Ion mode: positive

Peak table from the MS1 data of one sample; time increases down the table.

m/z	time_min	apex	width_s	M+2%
113.017	10.69	1.7e1	11	-
130.965	10.71	3.3e1	9	-
432.217	10.71	2.8e1	3	-
530.186	10.71	1.2e1	2	-
140.996	10.71	1.5e1	12	-
275.201	10.73	5.6e1	5	-
286.623	10.74	4.3e1	5	-
277.614	10.74	2.3e1	4	-
287.619	10.75	2.7e1	3	-
572.241	10.75	2.3e1	6	-
104.107	10.75	1.6e1	3	-
412.213	10.76	4.6e1	5	-
545.267	10.76	4.1e1	3	-
1046.539	10.76	2.4e1	6	-
544.775	10.76	2.4e1	3	-
1035.641	10.76	1.9e1	3	-
573.232	10.76	1.4e1	4	-
128.953	10.76	3.6e1	14	-
115.964	10.77	2.2e1	18	-
113.019	10.78	1.3e1	3	-
111.981	10.80	1.9e1	4	-
182.976	10.80	1.8e1	4	-
186.957	10.81	3.6e1	5	-
521.273	10.82	3.1e1	3	-
241.888	10.82	1.5e1	6	-
130.967	10.83	3.1e1	10	-
143.961	10.83	2.2e1	7	-
112.959	10.83	1.4e1	9	-
522.263	10.84	1.7e1	3	-
506.316	10.87	1.2e1	2	-
113.019	10.88	1.4e1	6	-
130.013	10.88	1.3e1	5	-
1016.537	10.89	3.8e1	5	-
154.987	10.89	2.4e1	4	-
111.984	10.89	1.3e1	6	-
186.959	10.93	4.1e1	5	-
156.979	10.93	1.3e1	2	-
139.991	10.93	3.7e1	6	-
112.518	10.94	1.5e1	6	-
184.983	10.97	2.5e1	4	-
